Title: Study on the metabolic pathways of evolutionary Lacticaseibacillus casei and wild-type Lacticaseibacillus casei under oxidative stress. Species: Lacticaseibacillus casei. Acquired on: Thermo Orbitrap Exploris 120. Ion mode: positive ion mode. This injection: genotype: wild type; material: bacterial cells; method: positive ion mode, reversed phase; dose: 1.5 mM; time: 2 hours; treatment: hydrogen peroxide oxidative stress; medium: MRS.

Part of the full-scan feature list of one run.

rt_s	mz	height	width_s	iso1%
48	242.9824	4.9e6	6	8
49	287.9801	4.3e6	6	-
49	325.0432	3.7e6	3	12
51	335.9774	2.0e6	3	-
52	246.1448	2.7e6	6	-
52	81.5206	1.9e6	16	-
52	233.9820	2.7e6	6	-
53	98.5120	6.5e6	8	-
53	110.0200	4.2e6	12	-
53	111.0202	2.8e6	9	-
54	182.9851	4.7e6	6	7
54	317.1455	2.3e6	3	17
55	99.5122	2.1e6	9	-
55	158.9613	4.2e6	4	-
55	208.6161	2.8e6	2	24
55	90.5069	2.8e6	8	-
55	141.9585	4.6e6	6	3
56	324.0590	1.2e7	2	9
56	136.0617	1.0e7	1	7
56	112.0505	3.5e6	2	-
56	186.9561	2.3e6	4	-
56	113.9637	2.0e6	8	-
56	244.0927	4.3e6	3	14
56	264.1076	3.1e6	2	-
56	152.0566	8.7e6	2	-
57	274.1871	2.6e6	2	-
57	375.1510	2.4e6	2	-
57	248.1240	2.1e6	2	-
57	310.1131	6.0e6	1	-
57	203.1025	4.8e6	2	-
57	305.1343	3.4e6	2	-
57	373.1714	3.2e6	2	-
57	217.1289	3.2e6	2	-
57	260.1239	2.3e6	3	-
57	349.0540	2.0e6	2	-
57	294.1183	1.4e7	2	12
57	210.0607	1.3e7	2	6
57	258.1085	1.2e7	2	8
57	175.0236	1.2e7	2	-
57	231.0974	1.2e7	2	12
57	307.0326	1.1e7	2	-
57	388.1826	1.1e7	2	15
57	245.0767	1.1e7	2	-
57	171.0764	1.1e7	1	-
57	343.1612	9.7e6	2	14
57	147.0288	9.3e6	2	-
57	420.1724	8.6e6	2	17
57	189.1233	8.6e6	2	-
57	272.6395	7.6e6	1	17
57	228.1454	7.4e6	2	-
57	217.0818	7.0e6	2	-
57	213.0157	6.8e6	1	-
57	233.1131	6.5e6	2	-
57	310.1762	6.4e6	2	-
57	113.0345	6.1e6	2	-
57	130.0974	6.0e6	1	-
57	307.0832	6.0e6	2	19
57	445.2042	5.8e6	2	14
57	334.1607	5.7e6	2	-
57	522.1864	5.6e6	2	24
57	332.0754	5.5e6	2	-
57	321.0928	5.5e6	1	-
57	560.2311	5.3e6	2	20
57	446.1882	5.3e6	2	17
57	176.0916	5.3e6	2	-
57	249.1449	5.1e6	2	20
57	556.0924	5.1e6	2	-
57	200.6186	5.1e6	2	-
57	462.1828	5.1e6	2	-
57	333.2133	4.8e6	1	-
57	227.0661	4.7e6	2	-
57	354.0964	4.6e6	2	-
57	144.0655	4.6e6	2	-
57	167.1102	4.5e6	2	-
57	317.2183	4.3e6	2	-
57	174.1180	4.3e6	2	-
57	519.2046	4.1e6	2	-
57	257.1424	4.1e6	2	-
57	216.6261	4.1e6	2	-
57	174.1125	4.1e6	2	-
57	146.0923	3.9e6	1	-
57	162.0760	3.8e6	2	-
57	157.0131	3.6e6	2	-
57	169.0607	3.6e6	2	-
57	195.1234	3.5e6	2	-
57	139.0025	3.5e6	2	-
57	436.7146	3.4e6	2	35
57	319.1612	3.4e6	2	-
57	144.6051	3.4e6	2	-
57	260.1968	3.4e6	2	-
57	688.1013	3.4e6	1	30
57	404.1773	3.3e6	2	-
57	352.6642	3.2e6	2	-
57	347.2289	3.2e6	2	-
57	242.1497	3.2e6	3	-
57	363.1509	3.1e6	3	-
57	228.0978	3.0e6	1	-
57	238.6177	3.0e6	1	-
57	247.1402	3.0e6	2	-
57	416.1958	2.9e6	2	58
57	275.1712	2.9e6	2	-
57	274.1397	2.9e6	2	-
57	289.1510	2.9e6	2	-
57	432.1723	2.7e6	2	-
57	275.1349	2.7e6	2	-
57	164.0917	2.7e6	2	-
57	288.2030	2.6e6	2	-
57	188.1155	2.5e6	3	-
57	435.1720	2.5e6	1	-
57	515.1380	2.4e6	2	-
57	187.6233	2.3e6	2	-
57	345.1401	2.3e6	2	-
57	255.4610	2.3e6	2	58
57	391.1461	2.3e6	2	-
57	333.1405	2.3e6	2	-
57	343.1726	2.2e6	2	-
57	538.2180	2.2e6	2	74
57	333.1774	2.2e6	2	-
57	381.1507	2.2e6	2	-
57	145.1084	2.2e6	2	-
57	157.0971	2.1e6	2	-
57	292.1504	2.1e6	2	-
57	190.1073	2.0e6	2	-
57	274.1030	2.0e6	2	-
57	670.0902	2.0e6	1	-
57	415.1931	1.9e6	2	-
57	263.1236	1.9e6	1	-
57	397.2200	1.9e6	2	-
57	379.0983	1.9e6	1	-
57	318.1297	1.9e6	2	-
57	377.1666	1.9e6	2	-
57	373.9248	1.8e6	2	-
57	262.1394	1.2e7	2	12
57	244.1289	1.1e7	2	-
57	274.0920	9.6e6	2	-
57	193.0342	8.6e6	2	-
57	303.1663	8.5e6	2	12
57	574.2467	7.5e6	2	23
57	259.1287	6.4e6	2	-
57	159.1128	6.4e6	2	15
57	331.1611	6.0e6	2	-
57	430.1931	5.8e6	2	21
57	230.1862	4.9e6	2	-
57	208.0637	4.7e6	2	-
57	227.1025	4.6e6	4	-
57	291.4788	4.1e6	2	41
57	347.1559	3.8e6	2	-
57	320.1453	3.7e6	3	-
57	372.1877	3.7e6	2	-
57	189.0982	3.5e6	1	-
57	410.1831	3.4e6	2	35
57	76.0393	3.0e6	13	-
57	376.1826	2.8e6	3	-
57	268.1027	2.8e6	2	-
57	358.1715	2.6e6	2	-
57	303.2026	2.5e6	2	-
57	166.1205	2.4e6	2	-
57	302.1347	2.3e6	2	-
57	250.1283	2.2e6	1	-
57	442.9758	2.1e6	2	-
57	166.0722	2.0e6	1	-
57	360.1872	2.0e6	2	-
57	277.6558	1.9e6	2	-
57	158.1538	1.8e6	2	-
57	437.1038	1.8e6	1	-
58	217.1182	1.1e7	4	10
58	246.1448	9.3e6	3	15
58	245.1131	5.0e6	5	-
58	277.0852	4.0e6	2	-
58	631.0078	2.1e6	2	-
58	242.1134	1.9e6	2	-
58	521.2206	3.6e6	2	-
58	337.1605	2.9e6	3	-
58	356.6904	2.6e6	3	38
58	263.6527	2.3e6	3	-
58	287.9800	1.4e7	3	10
58	335.9773	2.3e6	3	-
58	351.1762	2.2e6	3	-
58	216.1230	2.1e6	5	-
59	153.0407	6.0e6	2	-
59	322.0769	2.2e6	2	-
59	309.6583	2.0e6	2	-
59	89.5067	9.1e6	2	-
59	476.1986	6.2e6	2	-
59	242.9824	4.1e6	7	-
59	269.1608	3.3e6	3	-
59	472.2148	2.2e6	2	29
59	568.0229	1.9e6	1	-
59	158.0924	1.3e7	2	8
59	375.9962	6.8e6	2	16
59	230.1135	4.4e6	2	-
59	505.0386	4.7e6	2	23
59	233.1495	4.1e6	3	12
59	338.1824	3.4e6	2	-
59	256.6449	3.3e6	2	-
59	330.9984	3.0e6	2	-
59	303.1453	2.9e6	2	-
59	236.1158	2.1e6	2	-
60	285.6533	1.1e7	3	-
60	427.7092	3.6e6	2	36
